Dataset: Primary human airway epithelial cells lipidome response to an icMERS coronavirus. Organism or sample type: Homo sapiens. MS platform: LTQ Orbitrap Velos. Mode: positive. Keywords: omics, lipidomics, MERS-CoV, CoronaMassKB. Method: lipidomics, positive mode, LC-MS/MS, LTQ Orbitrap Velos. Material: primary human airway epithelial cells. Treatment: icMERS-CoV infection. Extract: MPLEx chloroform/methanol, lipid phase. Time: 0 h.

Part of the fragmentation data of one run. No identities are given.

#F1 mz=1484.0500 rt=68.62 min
strong (>30%): 879.5883 880.6720 878.6862 877.7688 881.6309 606.6497 604.6826
medium (5-30%): 605.6556 852.6893 896.7900 906.7565 907.7551 863.5891 1467.6530

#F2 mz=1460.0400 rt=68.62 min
strong (>30%): 881.7980 1441.3989 884.0066 604.8544 855.8517 603.6519 1442.3275 1203.9844 1425.1545 857.5654 575.6426 633.9658 921.9684 999.8668

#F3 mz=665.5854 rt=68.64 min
strong (>30%): 647.6995 609.4389 630.7128
medium (5-30%): 648.7126 646.9153 608.4487 553.3965 638.7897 297.2194
weak (<5%): 383.3826 612.8341 365.3544 605.9328 629.7352

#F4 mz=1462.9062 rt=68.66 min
strong (>30%): 533.5457 1211.9086 899.7552 325.2589 457.3147 691.5168 795.6179 471.3620 379.2745 887.6807 469.4570 1133.9713 353.3619
medium (5-30%): 429.3334

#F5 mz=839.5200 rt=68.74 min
strong (>30%): 465.5646 463.5061 464.5615 792.7167 821.8895 822.6301 780.7604 762.5908 445.5471 566.6367
medium (5-30%): 446.6597 821.0450 779.6964 537.6406

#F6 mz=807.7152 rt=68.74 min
strong (>30%): 551.5991 550.5906 789.8627 184.0733 807.7119 535.6019 146.9812 788.8713 95.0853
medium (5-30%): 445.9236 428.1530 474.1599 469.8606 165.9362

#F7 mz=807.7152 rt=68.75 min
strong (>30%): 789.8947 748.5942 790.8639 789.0479
medium (5-30%): 536.6230 747.7555 749.7152 550.6327 535.6495 551.6333 497.4790 524.7466 764.7576 525.5398

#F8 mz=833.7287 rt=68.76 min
strong (>30%): 815.8663 184.0547 816.8068
medium (5-30%): 648.7751 355.1644 709.7335 773.7216 774.6533 551.6483 577.7549 797.9644 549.4968 562.6094 185.0709

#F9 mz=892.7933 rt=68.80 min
strong (>30%): 875.7935 577.6252 857.8864 593.6129 619.6396 571.5793 601.6321
medium (5-30%): 575.6316 623.6282 597.6093 833.7625 573.6063 591.5864 621.6476

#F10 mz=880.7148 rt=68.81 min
strong (>30%): 863.7601
medium (5-30%): 196.9934 862.9380 455.2559 237.0909 581.4398 235.1847 657.5580 611.6507 821.6680
weak (<5%): 559.6118 713.6868 845.9446 862.2065

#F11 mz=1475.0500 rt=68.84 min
strong (>30%): 871.4480 900.6698 1457.4189 1356.2540
medium (5-30%): 782.6547 502.4322 325.2139 691.4475 663.4972 1340.8923 379.2426 973.4500 872.4393 916.9297

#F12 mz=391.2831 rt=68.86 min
strong (>30%): 279.1235 148.9809 113.0819
medium (5-30%): 166.9721 261.0174 71.0799 373.3235
weak (<5%): 331.2079 293.3491 233.1831 333.2455
